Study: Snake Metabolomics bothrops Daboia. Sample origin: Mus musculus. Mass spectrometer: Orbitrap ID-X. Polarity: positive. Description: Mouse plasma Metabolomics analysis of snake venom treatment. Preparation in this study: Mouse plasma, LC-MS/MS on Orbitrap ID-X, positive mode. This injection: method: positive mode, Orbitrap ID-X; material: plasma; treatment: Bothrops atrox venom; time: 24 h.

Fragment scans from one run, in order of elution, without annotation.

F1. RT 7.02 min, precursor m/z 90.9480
[55.935,15] | [57.935,12] | [58.943,6] | [72.937,100] | [90.948,71]

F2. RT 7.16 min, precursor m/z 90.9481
[55.935,13] | [57.935,6] | [72.937,100] | [88.067,6] | [90.948,98]

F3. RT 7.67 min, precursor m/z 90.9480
[55.057,6] | [55.935,16] | [57.935,10] | [72.937,100] | [90.948,73]

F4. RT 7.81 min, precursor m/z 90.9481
[55.935,15] | [55.985,5] | [58.943,7] | [72.937,100] | [90.948,74]

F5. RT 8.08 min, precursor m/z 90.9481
[55.935,14] | [70.011,6] | [72.937,100] | [75.956,6] | [78.905,6] | [80.949,7] | [90.948,95]

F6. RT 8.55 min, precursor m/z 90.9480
[55.935,20] | [57.935,7] | [72.937,100] | [79.984,6] | [90.948,83]

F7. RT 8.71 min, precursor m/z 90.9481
[55.935,13] | [57.935,9] | [58.943,7] | [59.930,6] | [72.937,100] | [90.948,72]

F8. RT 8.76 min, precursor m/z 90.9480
[55.935,13] | [72.937,100] | [83.077,5] | [90.948,65]

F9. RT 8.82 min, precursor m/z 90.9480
[53.059,5] | [55.935,16] | [57.935,11] | [58.943,8] | [58.945,6] | [63.890,6] | [72.937,100] | [81.901,5] | [90.948,75]

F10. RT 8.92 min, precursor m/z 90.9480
[55.935,22] | [57.935,10] | [72.937,100] | [85.978,5] | [90.948,90]

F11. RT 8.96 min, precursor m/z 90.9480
[55.935,18] | [67.909,5] | [72.937,100] | [79.978,5] | [84.033,5] | [90.948,71]

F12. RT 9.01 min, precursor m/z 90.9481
[52.067,6] | [55.935,16] | [57.935,6] | [72.937,100] | [76.873,5] | [76.983,5] | [80.067,5] | [90.948,73]
